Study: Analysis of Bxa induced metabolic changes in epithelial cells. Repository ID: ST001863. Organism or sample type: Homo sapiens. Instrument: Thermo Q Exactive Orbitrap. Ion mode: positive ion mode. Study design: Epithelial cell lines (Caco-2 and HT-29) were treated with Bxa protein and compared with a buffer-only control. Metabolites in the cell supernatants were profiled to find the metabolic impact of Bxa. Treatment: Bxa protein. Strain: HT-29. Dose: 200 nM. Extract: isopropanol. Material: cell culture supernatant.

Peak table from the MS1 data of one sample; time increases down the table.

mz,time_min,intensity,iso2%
462.862,7.67,1.0e5,-
365.955,7.67,9.0e4,-
178.024,7.67,7.7e4,-
106.951,7.67,7.6e4,-
433.943,7.67,7.0e4,-
180.904,7.67,5.5e4,-
530.850,7.67,5.0e4,-
550.387,7.67,4.2e4,-
598.837,7.67,3.1e4,-
585.892,7.67,2.7e4,-
394.875,7.68,1.7e5,11
84.044,7.68,1.1e5,-
449.917,7.68,7.1e4,-
546.824,7.68,5.6e4,-
517.904,7.68,4.4e4,-
377.034,7.68,3.4e4,-
614.811,7.68,2.9e4,-
156.042,7.68,2.6e4,-
399.016,7.68,2.6e4,-
588.343,7.68,2.4e4,-
480.345,7.68,2.3e4,-
523.359,7.68,2.1e4,-
601.866,7.68,2.1e4,-
436.972,7.68,2.1e4,-
326.887,7.69,1.6e5,13
478.836,7.69,1.2e5,18
381.929,7.69,1.0e5,13
465.891,7.69,8.2e4,-
196.878,7.69,5.9e4,-
533.878,7.69,4.3e4,-
630.785,7.69,3.2e4,-
617.840,7.69,2.5e4,-
393.008,7.69,2.4e4,-
414.990,7.69,2.1e4,-
397.903,7.69,1.1e5,-
562.797,7.69,7.1e4,-
549.852,7.69,4.2e4,-
399.901,7.69,2.3e4,-
633.813,7.69,2.2e4,-
494.810,7.70,1.8e5,25
413.877,7.70,9.3e4,-
578.771,7.70,7.8e4,39
481.865,7.70,7.7e4,-
662.733,7.70,5.2e4,-
565.826,7.70,4.1e4,-
646.759,7.70,3.9e4,-
415.875,7.70,2.8e4,-
649.788,7.70,2.7e4,-
483.863,7.70,2.2e4,-
730.720,7.70,2.1e4,-
345.890,7.70,1.4e5,27
594.745,7.70,1.0e5,42
497.839,7.70,5.3e4,-
429.851,7.70,3.7e4,-
746.694,7.70,3.0e4,-
581.800,7.70,2.9e4,-
680.705,7.70,2.7e4,-
513.813,7.70,2.7e4,-
278.870,7.70,2.7e4,-
664.731,7.70,2.3e4,-
499.837,7.70,2.3e4,-
526.758,7.71,2.1e5,39
542.732,7.71,1.1e5,47
193.998,7.71,9.3e4,-
610.719,7.71,8.5e4,-
678.707,7.71,5.6e4,-
252.046,7.71,5.1e4,-
762.668,7.71,3.2e4,-
201.089,7.71,3.1e4,-
486.930,7.71,2.0e4,-
210.882,7.71,2.0e4,-
458.771,7.72,1.9e5,40
374.809,7.72,1.1e5,-
612.717,7.72,4.9e4,-
694.681,7.72,4.2e4,-
208.014,7.72,3.4e4,-
376.807,7.72,3.4e4,-
626.693,7.72,3.0e4,-
696.679,7.72,2.7e4,-
212.852,7.72,9.7e4,-
294.844,7.72,5.3e4,-
683.772,7.72,4.4e4,-
174.896,7.72,3.7e4,-
533.822,7.72,3.7e4,-
402.969,7.72,3.4e4,-
751.759,7.72,2.6e4,-
617.783,7.72,2.5e4,-
606.296,7.72,2.3e4,-
365.013,7.72,2.1e4,-
515.849,7.73,1.7e5,38
599.811,7.73,9.4e4,40
531.823,7.73,8.5e4,-
583.837,7.73,7.9e4,36
615.785,7.73,4.9e4,-
567.863,7.73,4.3e4,29
667.798,7.73,3.8e4,-
418.943,7.73,2.5e4,-
570.356,7.73,2.1e4,-
447.862,7.73,1.6e5,35
499.876,7.73,1.4e5,27
